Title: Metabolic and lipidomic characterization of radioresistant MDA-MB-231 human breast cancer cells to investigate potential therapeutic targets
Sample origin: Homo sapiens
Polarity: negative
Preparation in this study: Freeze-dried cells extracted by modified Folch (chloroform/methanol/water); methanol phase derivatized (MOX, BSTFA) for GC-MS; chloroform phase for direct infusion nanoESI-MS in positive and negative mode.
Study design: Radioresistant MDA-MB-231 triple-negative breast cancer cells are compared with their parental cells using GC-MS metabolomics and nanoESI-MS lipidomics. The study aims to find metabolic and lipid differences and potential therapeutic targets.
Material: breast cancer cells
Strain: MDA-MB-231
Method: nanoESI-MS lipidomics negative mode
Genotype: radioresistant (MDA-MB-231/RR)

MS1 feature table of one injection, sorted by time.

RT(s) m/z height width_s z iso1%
1 1062.3 3.4e3 11 - -
1 693.5 3.1e3 4 - -
1 618.0 3.3e3 2 - -
1 631.9 3.3e3 1 - -
1 608.6 6.7e3 1 - -
1 863.2 3.4e3 3 - -
1 549.7 2.9e3 2 - -
1 804.5 3.4e3 5 - -
1 595.3 5.6e3 1 - -
1 574.2 2.7e3 1 - -
1 534.2 3.7e3 6 - -
1 1088.4 3.3e3 6 - -
2 1063.2 2.8e3 2 - -
2 722.6 3.5e3 7 - -
2 616.4 5.4e3 1 - -
2 561.6 5.2e3 2 - -
2 577.5 3.2e3 3 - -
2 1060.7 2.7e3 23 - -
2 1085.8 2.7e3 9 - -
2 607.9 6.4e3 4 - -
2 567.3 4.7e3 3 - -
2 579.9 3.6e3 3 - -
2 632.6 4.0e3 3 - -
2 1069.8 2.8e3 2 - -
2 785.0 6.4e3 3 - -
2 886.7 6.3e3 2 - -
2 612.1 5.0e3 1 - -
2 861.5 4.1e3 6 - -
2 833.6 4.1e3 7 - -
2 581.8 3.9e3 5 - -
2 745.6 3.2e3 6 - -
2 833.9 3.2e3 2 - -
2 804.6 2.7e3 2 - -
2 719.6 5.6e3 4 1 39
2 775.5 4.0e3 3 - -
2 716.6 3.9e3 3 - -
2 883.5 3.2e3 2 1 78
2 576.9 2.9e3 4 - -
3 600.3 3.4e3 2 - -
3 1063.2 2.9e3 5 - -
3 791.3 2.7e3 6 - -
3 539.0 6.0e3 4 - -
3 784.2 4.7e3 1 - -
3 604.9 2.9e3 5 - -
3 749.7 3.8e3 2 - -
3 846.4 3.4e3 8 - -
3 512.4 2.8e3 1 - -
3 588.4 4.0e3 2 - -
3 590.2 4.5e3 6 - -
3 831.1 3.2e3 5 - -
3 816.4 2.9e3 5 - -
3 575.3 2.8e3 3 - -
3 607.0 6.4e3 8 - -
3 835.8 4.8e3 3 - -
3 836.1 2.7e3 1 - -
3 759.4 5.7e3 3 - -
3 1086.9 3.1e3 2 - -
4 1043.3 3.0e3 1 - -
4 745.8 2.7e3 2 - -
4 615.3 3.9e3 4 - -
4 600.1 3.7e3 5 - -
4 569.3 3.6e3 3 1 50
4 633.3 3.4e3 1 - -
4 1065.2 2.9e3 2 - -
4 764.5 2.8e3 6 - -
4 750.9 2.7e3 1 1 75
4 509.3 4.4e3 1 - -
4 775.7 4.0e3 3 - -
4 599.9 3.7e3 5 - -
4 591.0 3.5e3 10 - -
4 1064.8 5.0e3 6 - -
4 597.8 3.3e3 7 - -
4 631.9 3.0e3 1 - -
4 773.5 2.7e3 8 - -
4 567.0 4.9e3 4 - -
4 758.8 3.8e3 4 - -
4 618.1 3.6e3 9 - -
4 775.6 3.5e3 5 - -
4 757.7 3.5e3 5 - -
4 579.9 3.4e3 1 - -
4 1012.6 3.0e3 4 - -
4 1037.9 2.9e3 3 - -
4 1058.6 2.7e3 4 - -
4 613.4 4.2e3 4 - -
4 749.5 3.7e3 2 - -
4 557.9 3.4e3 3 - -
4 862.5 2.7e3 6 - -
4 814.4 2.7e3 5 - -
4 608.2 6.2e3 3 - -
4 612.7 5.2e3 6 - -
4 887.9 4.9e3 2 - -
4 538.6 4.0e3 1 - -
5 593.6 6.9e3 3 - -
5 556.7 4.4e3 3 - -
5 577.1 3.2e3 9 - -
5 551.9 2.8e3 2 - -
5 718.8 6.4e3 2 - -
5 810.4 4.6e3 3 - -
5 548.9 3.1e3 3 - -
5 716.6 2.9e3 2 - -
